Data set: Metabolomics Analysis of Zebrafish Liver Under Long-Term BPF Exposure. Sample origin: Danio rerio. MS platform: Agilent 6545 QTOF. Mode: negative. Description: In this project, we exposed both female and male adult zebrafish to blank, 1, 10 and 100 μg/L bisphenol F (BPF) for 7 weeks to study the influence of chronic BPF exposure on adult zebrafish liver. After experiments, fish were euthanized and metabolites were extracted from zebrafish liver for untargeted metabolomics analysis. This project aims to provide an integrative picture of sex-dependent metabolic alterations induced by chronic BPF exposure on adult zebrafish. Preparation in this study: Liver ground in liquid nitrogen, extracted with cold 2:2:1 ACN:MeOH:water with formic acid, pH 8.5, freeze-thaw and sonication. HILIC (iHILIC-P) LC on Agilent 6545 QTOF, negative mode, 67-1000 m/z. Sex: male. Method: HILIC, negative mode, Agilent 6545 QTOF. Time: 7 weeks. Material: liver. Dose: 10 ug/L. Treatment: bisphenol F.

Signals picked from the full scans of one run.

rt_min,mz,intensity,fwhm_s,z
1.31,89.0,1.0e3,7,-
1.31,215.1,5.9e2,18,-
1.31,173.0,3.6e2,13,-
1.32,169.1,1.4e3,12,-
1.32,184.1,5.6e2,9,-
1.32,140.1,5.4e2,10,-
1.32,147.0,4.5e2,5,-
1.34,84.0,1.7e3,15,-
1.34,229.1,5.2e2,8,-
1.36,208.9,7.8e2,20,-
1.36,343.1,5.8e2,13,-
1.36,499.2,4.8e2,19,-
1.36,210.9,3.6e2,17,-
1.36,128.0,3.3e2,6,-
1.37,173.0,4.5e3,13,-
1.37,154.9,7.5e2,14,-
1.37,232.9,6.1e2,11,-
1.39,175.0,3.6e2,13,-
1.40,485.1,5.0e2,20,-
1.40,157.1,3.5e2,9,-
1.42,311.2,1.1e3,7,-
1.42,174.0,4.3e2,15,-
1.42,513.2,2.9e2,13,-
1.45,194.9,1.9e3,32,-
1.47,560.9,3.1e2,21,-
1.54,272.9,6.1e2,21,-
1.55,109.0,3.0e2,11,-
1.57,92.0,3.5e2,11,-
1.59,157.1,6.5e2,26,-
1.62,339.9,1.2e3,182,-
1.62,75.0,3.9e2,10,-
1.62,284.3,2.9e2,9,-
1.64,195.9,3.2e2,30,-
1.65,337.9,3.1e3,189,-
1.65,136.0,7.0e2,15,-
1.65,239.1,4.1e2,18,-
1.69,101.0,9.2e2,9,-
1.69,203.9,3.1e2,9,-
1.70,213.1,7.6e2,9,-
1.70,198.0,5.4e2,11,-
1.70,105.9,2.6e2,15,-
1.72,258.9,1.1e3,13,-
1.72,293.2,8.0e2,19,-
1.72,106.0,2.6e2,9,-
1.74,136.0,8.2e2,8,-
1.74,69.0,3.6e2,9,-
1.74,117.9,3.5e2,10,-
1.74,834.5,2.9e2,9,-
1.75,311.2,1.9e3,24,1
1.75,325.2,1.5e3,30,-
1.75,183.0,1.4e3,15,-
1.75,199.0,8.6e2,12,-
1.75,97.0,8.4e2,12,-
1.75,265.1,3.6e2,9,-
1.77,166.1,1.0e4,13,1
1.77,114.9,4.4e3,13,-
1.77,297.2,9.0e2,22,-
1.77,256.1,6.9e2,13,-
1.77,87.0,4.7e2,8,-
1.77,227.1,2.8e2,6,-
1.79,249.0,1.2e5,18,1
1.79,116.9,3.2e3,17,-
1.79,101.0,9.4e2,9,-
1.79,150.0,4.8e2,34,-
1.79,763.6,3.8e2,5,-
1.79,966.0,3.8e2,102,-
1.80,113.0,2.0e3,13,-
1.80,238.1,5.0e2,16,-
1.80,276.9,3.1e2,10,-
1.80,99.0,2.8e2,9,-
1.82,497.2,2.7e3,4,1
1.82,237.1,2.6e3,7,1
1.82,248.1,2.0e3,5,-
1.82,241.1,9.3e2,4,-
1.82,248.6,4.5e2,4,-
1.84,581.2,8.1e3,3,-
1.84,514.3,2.2e3,3,-
1.84,171.1,2.9e2,8,-
1.85,121.0,2.8e3,5,-
1.85,101.1,2.2e3,4,-
1.85,157.1,7.2e2,15,-
1.87,91.0,1.2e4,116,1
1.87,283.3,1.5e3,121,-
1.87,143.1,6.1e2,25,-
1.89,134.0,1.8e4,6,1
1.89,81.0,1.6e3,6,-
1.89,308.0,6.3e2,4,-
1.89,191.0,5.4e2,4,-
1.89,171.1,3.5e2,38,-
1.92,284.3,3.2e2,79,-
1.94,256.2,3.8e2,14,-
1.97,234.1,5.8e2,7,-
1.97,89.0,3.2e2,8,-
1.97,145.1,2.7e2,4,-
1.99,145.0,7.7e2,7,-
2.00,87.0,9.1e2,25,-
2.02,231.6,8.2e2,10,-
2.03,485.1,3.5e2,31,-
2.05,498.3,6.4e2,10,-
2.05,85.0,5.4e2,10,-
2.05,232.9,3.6e2,24,-
2.07,111.0,8.4e2,9,-
2.10,85.0,3.6e2,21,-
2.10,123.9,3.3e2,116,-
2.12,157.1,6.2e2,7,-
2.13,83.0,9.9e2,31,-
2.15,385.1,7.5e2,10,-
2.15,137.0,5.5e2,10,-
2.17,167.1,2.9e2,18,-
2.18,200.0,8.3e2,8,-
2.18,210.9,3.2e2,20,-
2.20,208.9,5.6e2,31,-
2.22,157.1,5.3e2,8,-
2.25,111.0,6.1e2,6,-
2.27,173.0,2.6e3,33,1
2.27,336.9,7.4e2,34,-
2.27,339.2,3.2e2,15,-
2.27,343.1,3.0e2,19,-
2.30,115.1,7.7e2,6,-
2.30,150.0,3.1e2,36,-
2.32,499.2,3.5e2,28,-
2.32,195.9,3.3e2,29,-
2.35,87.0,5.4e2,35,-
2.37,157.1,6.0e2,18,-
2.37,143.1,5.6e2,8,-
2.38,106.0,2.6e2,15,-
2.45,256.2,3.1e2,18,-
2.52,220.1,3.0e2,13,-
2.53,273.1,1.3e3,12,-
2.53,339.9,7.4e2,14,-
2.55,147.0,2.1e3,13,-
2.55,357.9,3.5e2,9,-
2.57,124.0,3.4e2,5,-
2.58,357.1,3.5e2,10,-
2.58,237.1,3.3e2,11,-
2.60,157.1,5.9e2,25,-
2.60,101.1,3.9e2,7,-
2.63,236.0,1.5e3,25,-
2.68,143.1,5.6e2,10,-
2.71,256.2,3.4e2,13,-
2.76,171.1,2.8e2,10,-
2.80,166.0,2.1e3,17,-
2.80,115.1,7.6e2,80,-
2.80,221.0,3.1e2,10,-
2.85,134.0,9.1e2,10,-
2.88,272.9,5.9e2,216,-
2.90,89.0,5.6e2,16,-
2.91,143.1,5.7e2,12,-
2.91,93.0,4.9e2,119,-
2.95,256.2,3.2e2,7,-
2.95,129.1,2.9e2,8,-
2.96,91.0,1.0e3,12,-
2.96,89.0,1.0e3,4,-
3.01,157.1,5.5e2,12,-
3.01,210.9,3.1e2,6,-
3.05,87.0,5.6e2,79,-
3.05,210.0,3.9e2,15,-
3.05,256.2,2.9e2,30,-
3.06,195.9,3.2e2,66,-
3.08,297.2,5.0e2,66,-
3.08,198.0,3.6e2,15,-
3.10,258.9,5.6e2,76,-
3.10,150.0,3.2e2,15,-
3.10,85.0,3.0e2,24,-
3.11,89.0,1.9e3,9,-
3.11,167.1,2.8e2,8,-
3.11,372.0,2.6e2,5,-
3.13,143.1,5.6e2,24,-
3.13,125.9,2.4e2,7,-
3.15,111.0,5.7e2,11,-
3.18,311.2,8.5e2,74,-
3.18,101.1,5.3e2,71,-
3.18,375.1,3.5e2,13,-
3.20,169.1,6.2e2,34,-
3.21,218.1,1.0e3,22,-
3.21,157.1,5.3e2,9,-
3.21,210.9,2.5e2,8,-
3.26,171.1,2.8e2,27,-
3.28,237.1,7.1e2,106,-
3.31,485.1,3.4e2,40,-
3.33,284.3,2.7e2,8,-
3.36,143.1,5.6e2,9,-
3.36,339.2,2.7e2,10,-
3.38,135.0,7.8e2,10,-
3.41,167.1,2.9e2,7,-
3.44,150.0,2.8e2,11,-
3.46,210.9,3.2e2,7,-
3.46,499.2,2.9e2,13,-
3.48,293.2,5.5e2,64,-
3.48,966.0,2.8e2,17,-
3.49,256.2,4.4e2,7,-
3.49,215.1,3.4e2,7,-
3.51,339.2,3.5e2,4,-
3.53,89.0,5.7e2,17,-
3.54,173.0,3.0e2,8,-
3.54,150.0,2.7e2,6,-
3.59,166.1,3.1e3,175,-
3.59,210.9,3.4e2,7,-
3.61,152.0,9.3e2,28,-
3.63,157.1,5.0e2,21,-
